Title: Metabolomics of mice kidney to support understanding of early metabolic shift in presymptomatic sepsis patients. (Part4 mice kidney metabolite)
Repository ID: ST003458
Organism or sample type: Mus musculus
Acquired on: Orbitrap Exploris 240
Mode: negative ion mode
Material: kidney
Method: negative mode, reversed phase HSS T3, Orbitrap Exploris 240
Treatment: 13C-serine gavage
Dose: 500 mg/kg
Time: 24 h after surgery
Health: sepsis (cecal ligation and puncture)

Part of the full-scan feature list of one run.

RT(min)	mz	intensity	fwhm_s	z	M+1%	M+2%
6.64	501.283	2.9e5	3	1	49	-
6.64	728.348	2.8e5	3	-	-	-
6.64	728.413	2.6e5	3	-	-	-
6.64	564.304	2.5e5	3	-	-	-
6.64	667.343	2.3e5	3	-	-	-
6.64	74.025	1.9e5	3	-	-	-
6.64	434.225	1.8e5	4	-	-	-
6.64	827.393	1.8e5	3	-	-	-
6.64	229.119	1.8e5	3	-	-	-
6.64	604.226	1.7e5	4	-	-	-
6.64	949.397	1.5e5	3	2	115	-
6.64	409.203	1.4e5	3	-	-	-
6.64	421.209	1.3e5	3	-	-	-
6.64	916.452	1.1e5	3	-	-	-
6.64	408.210	1.1e5	4	-	-	-
6.64	378.171	1.0e5	3	-	-	-
6.64	344.165	8.8e4	3	-	-	-
6.65	474.171	6.3e5	3	-	-	-
6.65	360.178	5.7e5	3	-	-	-
6.65	396.154	4.8e5	3	-	-	-
6.65	357.214	3.6e5	6	1	14	-
6.65	421.137	3.3e5	3	-	-	-
6.65	375.131	3.1e5	3	-	-	-
6.65	411.108	2.6e5	3	-	-	-
6.65	489.124	2.2e5	3	-	-	-
6.65	459.246	1.6e5	3	-	-	-
6.65	717.342	1.6e5	4	-	-	-
6.65	522.255	1.5e5	3	-	-	-
6.65	438.127	1.4e5	3	-	-	-
6.67	314.209	6.5e5	5	1	21	-
6.67	360.214	6.5e5	5	1	15	-
6.67	279.084	5.7e5	3	-	-	-
6.67	514.325	5.4e5	3	-	-	-
6.67	326.209	4.2e5	3	-	-	-
6.67	442.217	3.9e5	2	-	-	-
6.67	350.185	3.2e5	3	1	16	38
6.67	598.271	3.0e5	3	-	-	-
6.67	484.278	2.8e5	3	-	-	-
6.67	905.881	2.7e5	3	2	109	-
6.67	428.201	2.5e5	3	-	-	-
6.67	357.178	1.8e5	3	-	-	-
6.67	430.181	1.8e5	3	-	-	-
6.67	904.959	1.7e5	3	2	94	-
6.67	545.276	1.3e5	2	-	-	-
6.67	159.066	1.2e5	4	-	-	-
6.67	488.273	1.1e5	5	-	-	-
6.67	521.258	1.1e5	4	-	-	-
6.67	791.875	9.9e4	3	-	-	-
6.68	604.356	3.0e5	3	1	27	-
6.68	241.119	2.7e5	3	-	-	-
6.68	445.231	2.6e5	3	1	24	-
6.68	443.251	2.3e5	3	-	-	-
6.68	456.283	2.3e5	2	-	-	-
6.68	560.367	2.3e5	2	-	-	-
6.68	523.263	2.1e5	3	-	-	-
6.68	728.456	2.1e5	3	-	-	-
6.68	320.162	1.8e5	3	-	-	-
6.68	442.267	1.6e5	4	-	-	-
6.68	435.225	1.4e5	4	-	-	-
6.68	391.198	1.3e5	6	-	-	-
6.68	657.346	1.2e5	3	-	-	-
6.68	605.293	1.0e5	3	-	-	-
6.69	344.183	7.1e5	3	1	16	-
6.69	617.367	4.6e5	3	1	39	-
6.69	638.279	3.2e5	3	2	56	-
6.69	883.936	3.1e5	3	2	74	-
6.69	615.409	3.1e5	3	-	-	-
6.69	384.099	3.0e5	3	-	-	-
6.69	372.100	2.8e5	2	-	-	-
6.69	279.148	2.3e5	3	-	-	-
6.69	541.268	1.9e5	3	-	-	-
6.69	529.299	1.6e5	3	-	-	-
6.69	571.310	1.6e5	2	1	33	-
6.69	293.114	1.5e5	3	-	-	-
6.69	386.098	1.5e5	3	-	-	-
6.69	503.309	1.5e5	3	-	-	-
6.69	287.179	1.4e5	3	-	-	-
6.69	846.437	1.3e5	3	-	-	-
6.70	261.124	7.0e5	3	1	22	-
6.70	378.065	6.8e5	4	1	15	32
6.70	311.159	5.9e5	3	-	-	-
6.70	358.198	4.1e5	3	1	20	-
6.70	651.373	4.0e5	3	-	-	-
6.70	570.221	3.3e5	3	1	26	-
6.70	709.911	2.5e5	3	2	101	-
6.70	199.182	2.4e5	3	-	-	-
6.70	540.262	1.8e5	5	-	-	-
6.70	333.067	1.8e5	3	-	-	-
6.70	505.303	1.8e5	3	-	-	-
6.70	443.171	1.7e5	3	-	-	-
6.70	342.088	1.7e5	3	-	-	-
6.70	379.146	1.7e5	3	-	-	-
6.70	754.374	1.7e5	3	-	-	-
6.70	521.184	1.6e5	7	-	-	-
6.70	411.084	1.5e5	3	-	-	-
6.70	368.036	1.4e5	3	-	-	-
6.70	489.027	1.3e5	3	-	-	-
6.70	414.167	1.0e5	3	-	-	-
6.70	494.240	1.0e5	3	-	-	-
6.70	394.198	9.8e4	3	-	-	-
6.70	369.044	9.6e4	3	-	-	-
6.70	370.033	9.0e4	3	-	-	-
6.71	445.267	5.4e5	3	1	22	-
6.71	633.365	4.3e5	3	-	-	-
6.71	491.272	3.9e5	3	-	-	-
6.71	508.263	3.5e5	3	1	18	-
6.71	440.035	2.2e5	3	-	-	-
6.71	407.193	2.0e5	3	-	-	-
6.71	334.123	2.0e5	6	-	-	-
6.71	286.177	1.9e5	4	-	-	-
6.71	784.494	1.9e5	3	-	-	-
6.71	452.183	1.8e5	3	-	-	-
6.71	435.192	1.7e5	3	-	-	-
6.71	627.295	1.6e5	3	-	-	-
6.71	409.091	1.6e5	3	-	-	-
6.71	504.249	1.5e5	3	-	-	-
6.71	487.108	1.3e5	3	-	-	-
6.71	409.106	1.2e5	3	-	-	-
6.71	458.262	1.2e5	4	-	-	-
6.71	373.115	1.2e5	3	-	-	-
6.71	548.274	1.2e5	4	-	-	-
6.71	563.234	1.0e5	3	-	-	-
6.71	283.083	9.7e4	4	-	-	-
6.71	792.408	9.4e4	2	-	-	-
6.72	444.196	6.1e5	3	-	-	-
6.72	503.179	3.2e5	3	-	-	-
6.72	747.332	3.0e5	3	-	-	-
6.72	517.325	2.9e5	3	-	-	-
6.72	428.251	2.7e5	3	-	-	-
6.72	425.163	2.7e5	3	1	20	-
6.72	499.289	2.5e5	2	-	-	-
6.72	608.367	2.0e5	3	-	-	-
6.72	542.243	1.9e5	3	-	-	-
6.72	643.440	1.9e5	3	-	-	-
6.72	389.186	1.7e5	3	-	-	-
6.72	464.229	1.1e5	5	-	-	-
6.72	478.181	1.0e5	4	-	-	-
6.73	676.295	6.9e5	3	1	37	-
6.73	521.335	5.9e5	3	1	29	-
6.73	830.442	4.3e5	3	1	51	-
6.73	556.244	2.8e5	3	2	54	-
6.73	392.183	2.3e5	5	-	-	-
6.73	551.309	1.2e5	2	-	-	-
6.73	387.138	1.0e5	3	-	-	-
6.74	405.251	7.2e5	3	1	28	-
6.74	121.029	6.7e5	3	-	-	-
6.74	371.230	5.2e5	3	1	17	-
6.74	518.335	3.3e5	3	1	34	-
6.74	225.008	2.9e5	7	-	-	-
6.74	797.416	2.8e5	3	1	41	-
6.74	431.194	1.1e5	3	-	-	-
6.74	440.252	8.8e4	3	-	-	-
6.75	334.177	6.3e5	3	1	19	-
6.75	492.197	5.8e5	3	1	21	-
6.75	414.180	5.5e5	3	1	22	30
6.75	350.172	4.6e5	3	-	-	-
6.75	604.297	3.5e5	3	-	-	-
6.75	803.479	3.4e5	3	-	-	-
6.75	526.281	3.4e5	3	-	-	-
6.75	424.209	3.3e5	3	1	29	-
6.75	536.309	2.7e5	3	-	-	-
6.75	378.203	2.1e5	3	-	-	-
6.75	665.315	2.0e5	3	-	-	-
6.75	486.257	2.0e5	3	1	25	-
6.75	570.273	1.9e5	3	-	-	-
6.75	441.199	1.7e5	3	-	-	-
6.75	401.204	1.6e5	3	-	-	-
6.75	158.082	1.4e5	3	-	-	-
6.75	397.245	1.3e5	3	-	-	-
6.75	622.382	1.1e5	5	-	-	-
6.75	207.012	1.0e5	2	-	-	-
6.75	528.278	9.0e4	3	-	-	-
6.76	521.298	5.8e5	3	-	-	-
6.76	656.367	5.4e5	3	1	37	-
6.76	320.162	3.0e5	3	-	-	-
6.76	215.092	2.5e5	3	-	-	-
6.76	357.128	2.1e5	3	-	-	-
6.76	592.372	1.6e5	3	1	28	-
6.76	403.200	1.5e5	5	-	-	-
6.76	300.135	9.4e4	3	-	-	-
6.78	360.193	6.8e5	3	1	23	-
6.78	415.220	6.0e5	3	1	15	-
6.78	792.415	4.7e5	3	-	-	-
6.78	391.149	4.3e5	3	-	-	-
6.78	412.049	3.6e5	3	1	17	29
6.78	372.214	3.4e5	3	-	-	-
6.78	612.338	2.2e5	3	-	-	-
6.78	520.277	1.5e5	3	-	-	-
6.78	529.212	1.4e5	5	-	-	-
6.78	418.084	1.4e5	3	-	-	-
6.78	660.279	1.2e5	3	-	-	-
6.78	421.209	1.2e5	4	-	-	-
6.78	681.364	1.1e5	2	-	-	-
6.78	479.215	1.0e5	3	-	-	-
6.78	693.381	1.0e5	3	-	-	-
6.78	406.084	9.5e4	3	-	-	-
6.78	517.194	9.4e4	5	-	-	-
6.78	478.212	9.2e4	3	-	-	-
6.79	628.245	5.9e5	3	1	29	-
6.79	550.228	5.3e5	3	1	30	33
